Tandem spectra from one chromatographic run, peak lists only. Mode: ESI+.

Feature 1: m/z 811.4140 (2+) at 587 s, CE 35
665.7889 5
666.6432 12
679.7531 17
680.4813 47
681.5358 4
723.0421 14
727.8058 5
736.7065 100
737.4746 26
788.2297 20
789.0623 8
793.6027 10
801.9777 6
994.4449 4
1065.4875 5
1066.5587 7
1164.5413 12
1165.5697 16
1166.5690 4
1221.5432 5
1222.5990 7

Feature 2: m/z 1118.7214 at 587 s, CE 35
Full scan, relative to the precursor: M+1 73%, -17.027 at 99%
664.4188 82
681.3633 100

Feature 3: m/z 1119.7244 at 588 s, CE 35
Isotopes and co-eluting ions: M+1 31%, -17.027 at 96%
1008.4357 100

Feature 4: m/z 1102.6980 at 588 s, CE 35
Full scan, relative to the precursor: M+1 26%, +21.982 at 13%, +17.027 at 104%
339.0908 9
357.1615 3
372.3408 3
485.2107 19
486.2600 16
487.2928 8
504.1742 4
607.1731 9
608.2957 12
632.3492 5
633.2645 3
647.3879 31
648.3973 27
665.2981 72
666.3149 100
745.4005 4
746.7682 4
892.3469 17
893.4497 9
971.5739 11
989.4822 6
1043.4487 8
1044.5223 29
1074.4932 3
1083.9255 14
1084.7146 44

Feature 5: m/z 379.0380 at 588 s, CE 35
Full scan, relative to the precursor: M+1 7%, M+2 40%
310.0066 32
311.0061 100

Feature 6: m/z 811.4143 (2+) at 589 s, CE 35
308.1243 4
538.3526 3
555.3311 3
666.1374 18
680.1479 70
680.9721 14
722.6794 20
723.6577 4
727.7791 7
728.4163 3
736.3574 63
736.9903 100
737.8904 5
787.7420 11
788.5419 25
792.8206 5
793.6900 11
794.5436 4
801.8311 8
994.4092 5
1065.4698 8
1066.5164 9
1164.5300 22
1165.5645 20
1166.5120 8
1221.5634 8
1222.5996 9

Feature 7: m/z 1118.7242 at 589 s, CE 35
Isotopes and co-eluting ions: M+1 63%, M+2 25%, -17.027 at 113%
601.8778 12
1087.2078 100
1100.1193 19

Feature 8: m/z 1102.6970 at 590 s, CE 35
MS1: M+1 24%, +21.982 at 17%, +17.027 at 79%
339.1754 6
340.3676 4
485.2748 13
486.2556 18
487.2777 6
504.2445 4
505.2449 3
598.3555 4
599.3168 5
607.3120 9
608.2156 7
647.1906 19
648.2871 25
665.2298 65
666.2344 100
746.3640 3
892.5264 8
893.4650 8
971.3309 7
989.3560 5
1043.7773 10
1044.5590 21
1074.6067 4
1083.7593 5
1084.6887 34

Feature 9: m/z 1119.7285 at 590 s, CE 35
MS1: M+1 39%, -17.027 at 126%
561.5234 87
987.4993 100

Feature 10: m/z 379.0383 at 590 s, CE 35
310.0789 44
311.0399 100

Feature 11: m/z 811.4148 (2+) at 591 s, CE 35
665.7789 3
666.5109 10
680.1536 35
680.9960 10
722.7342 9
727.9606 6
736.8286 100
788.2730 16
788.9319 5
793.2190 6
794.0399 6
1065.4944 3
1066.3915 5
1164.4966 9
1165.4941 13
1166.6318 4
1221.5234 5
1222.5883 6

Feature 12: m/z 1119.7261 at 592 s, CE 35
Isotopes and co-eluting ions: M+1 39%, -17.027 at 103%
368.1485 68
988.3442 100

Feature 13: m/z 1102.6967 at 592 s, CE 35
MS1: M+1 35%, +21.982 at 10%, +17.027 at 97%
339.2931 5
372.1898 3
391.3844 4
485.4124 17
486.2950 18
504.1487 4
505.3578 4
514.3088 4
536.2493 5
607.2758 11
608.3459 10
647.1947 29
648.3584 23
665.2200 100
666.2196 76
745.3780 3
746.6436 3
834.2909 3
892.3433 12
893.2555 7
970.4698 4
971.4441 9
989.5197 5
1043.2747 7
1044.3469 28
1083.8011 18
1084.5938 31

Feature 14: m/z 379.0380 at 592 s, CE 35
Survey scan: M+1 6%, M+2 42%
309.9809 31
310.9925 100

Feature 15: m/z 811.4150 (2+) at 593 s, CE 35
456.3022 3
666.1737 13
679.8149 18
680.4979 43
681.4106 5
722.6696 12
727.7578 5
728.5640 4
736.7118 100
737.5176 37
788.2968 19
789.0617 5
793.7717 13
801.8055 4
995.4946 4
1065.3916 5
1066.5186 9
1164.5549 15
1165.5249 17
1166.5417 9
1221.4136 3
1222.5452 7

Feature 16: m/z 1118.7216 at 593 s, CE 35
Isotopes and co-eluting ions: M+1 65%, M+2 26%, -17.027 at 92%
658.4255 54
758.9431 100
907.3270 34

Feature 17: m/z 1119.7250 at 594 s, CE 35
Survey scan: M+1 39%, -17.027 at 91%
926.8667 97
987.9346 31
1091.5116 100

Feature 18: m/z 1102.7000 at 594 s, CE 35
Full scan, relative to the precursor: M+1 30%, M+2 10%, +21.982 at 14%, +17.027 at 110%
339.2109 8
391.3296 5
485.3656 21
486.4435 19
487.4612 3
504.3182 3
514.2413 4
536.2798 3
537.2742 4
607.2640 9
608.2211 9
632.2574 3
633.4089 7
647.1890 32
648.3553 27
665.2260 96
666.2239 100
745.0970 3
746.3352 3
835.2692 3
874.7223 4
891.3589 6
892.4395 15
893.4666 10
971.3772 4
989.2781 5
1043.3949 6
1044.4241 29
1074.4734 3
1083.8651 13
1084.6741 49

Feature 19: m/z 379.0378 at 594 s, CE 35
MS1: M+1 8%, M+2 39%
309.9865 30
310.9572 100

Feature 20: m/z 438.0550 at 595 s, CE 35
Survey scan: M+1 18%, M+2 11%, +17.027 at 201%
135.1680 3
196.1012 39
199.2552 5
275.7901 6
292.0963 5
317.9802 4
332.1217 6
357.8748 89
394.0307 100
406.2184 12
411.1984 4
419.8422 8

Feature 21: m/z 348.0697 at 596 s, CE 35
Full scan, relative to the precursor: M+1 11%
119.1533 5
136.0682 100

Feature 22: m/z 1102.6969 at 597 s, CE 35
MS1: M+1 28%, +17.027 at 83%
339.2189 6
485.2491 20
486.2620 29
487.4462 6
504.2543 5
505.1892 4
599.3036 3
607.2456 8
608.3206 9
632.3647 8
647.2302 26
648.3257 26
665.2645 88
666.3465 100
745.2991 3
746.3309 8
834.3704 3
835.3118 4
860.2368 4
891.7498 3
892.4467 14
893.3494 8
971.3794 10
989.5742 5
1043.6454 6
1044.4746 28
1074.5410 5
1084.4750 57

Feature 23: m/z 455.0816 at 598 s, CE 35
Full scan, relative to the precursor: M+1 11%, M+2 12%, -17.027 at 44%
196.0385 4
275.7620 8
333.9109 6
357.9752 24
372.8945 3
374.2229 3
374.9598 4
413.9172 4
437.2135 43
437.9235 100

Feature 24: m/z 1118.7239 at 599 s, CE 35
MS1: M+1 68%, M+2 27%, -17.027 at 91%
593.5206 37
668.4930 26
987.3916 100

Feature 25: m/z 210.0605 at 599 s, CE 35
174.8984 5
192.9535 100

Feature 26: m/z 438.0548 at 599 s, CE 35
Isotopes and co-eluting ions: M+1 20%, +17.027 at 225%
394.0464 100
419.8977 5

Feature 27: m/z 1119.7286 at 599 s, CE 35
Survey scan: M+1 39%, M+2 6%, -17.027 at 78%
665.3245 38
800.3212 100

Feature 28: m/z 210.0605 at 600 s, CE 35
175.0047 5
192.9134 100

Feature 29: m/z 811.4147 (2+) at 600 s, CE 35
666.3030 13
680.1110 48
680.9570 12
722.6890 14
723.5845 4
727.7858 4
736.6471 100
737.4594 23
788.1398 17
789.1147 6
793.6158 10
801.7114 5
994.4114 5
1065.5570 7
1066.6089 4
1164.5227 14
1165.5850 13
1166.5773 4
1221.5172 5
1222.5479 6

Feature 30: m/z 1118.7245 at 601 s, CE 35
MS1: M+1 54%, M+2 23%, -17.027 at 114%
615.2729 100

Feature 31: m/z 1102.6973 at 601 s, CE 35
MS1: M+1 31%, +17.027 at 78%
339.0916 8
340.2246 8
357.2856 3
391.1791 7
485.2532 21
486.3368 23
487.3403 7
504.2180 5
505.2841 4
514.2811 3
536.2607 4
537.3229 3
598.5433 3
599.3258 4
607.1951 9
608.3237 10
619.3348 3
632.3556 4
633.3986 4
647.2231 26
648.2726 32
665.2253 91
666.2302 100
745.4366 6
746.5275 4
875.1919 6
891.8464 4
892.4530 15
893.4034 11
971.4982 13
989.5377 6
1043.5901 8
1044.4299 46
1074.6338 8
1083.8252 16
1084.6490 49

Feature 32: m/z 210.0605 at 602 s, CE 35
174.8996 6
192.9126 100

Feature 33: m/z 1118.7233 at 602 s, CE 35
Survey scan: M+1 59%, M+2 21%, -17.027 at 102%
500.1003 100
501.4506 51
909.7283 94

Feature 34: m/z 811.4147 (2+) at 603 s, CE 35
665.8459 7
666.5837 8
679.7778 29
680.5151 30
722.3670 6
723.1114 9
727.6523 4
736.5974 100
737.4107 17
788.1434 15
788.8737 4
793.3365 5
794.0935 5
801.7427 6
994.4482 3
1065.4154 6
1066.4746 4
1164.5293 16
1165.5442 11
1166.6576 4
1221.5278 7
1222.5471 5

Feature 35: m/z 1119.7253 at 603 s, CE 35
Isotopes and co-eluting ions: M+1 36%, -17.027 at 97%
1091.6583 43
1101.8430 100

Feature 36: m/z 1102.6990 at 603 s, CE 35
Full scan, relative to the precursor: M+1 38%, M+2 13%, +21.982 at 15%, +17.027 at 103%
339.1408 7
340.1212 4
357.2582 5
391.2747 3
485.3192 27
486.2529 23
504.1766 4
505.2881 3
598.4706 4
599.3844 3
607.4077 12
608.4241 9
632.3618 3
647.2213 23
648.4225 35
665.1917 100
666.2299 92
746.4791 4
860.5176 3
875.4362 4
891.3456 4
892.3911 15
893.3973 8
970.3250 5
971.4487 6
988.1058 3
989.2992 7
1043.5398 9
1044.3840 28
1083.5455 11
1084.5687 53

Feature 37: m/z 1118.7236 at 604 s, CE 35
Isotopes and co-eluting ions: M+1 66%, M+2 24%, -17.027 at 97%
516.0681 100
664.1783 36

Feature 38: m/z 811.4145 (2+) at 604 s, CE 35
308.3448 3
666.1232 12
666.9972 6
679.9002 33
680.7014 32
722.3710 6
723.0541 9
727.5905 3
728.5647 4
736.6295 100
737.5005 26
787.7979 9
788.4807 15
793.2962 8
794.1932 3
801.8463 9
1065.5503 8
1066.4752 5
1164.4866 16
1165.4963 15
1166.4927 5
1221.5505 6
1222.5875 6

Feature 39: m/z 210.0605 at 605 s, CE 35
175.0120 5
192.9112 100

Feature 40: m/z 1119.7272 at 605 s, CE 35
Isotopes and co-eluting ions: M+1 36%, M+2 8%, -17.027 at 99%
1015.0740 100
1047.5300 43
1089.3225 74
1091.8816 95

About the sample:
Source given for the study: Brassica oleracea var. capitata
Acquired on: LTQ-FT (Thermo Fisher Scientific)
This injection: organism: Brassica oleracea var. capitata; tissue: leaf; cultivar: K7-705
Title: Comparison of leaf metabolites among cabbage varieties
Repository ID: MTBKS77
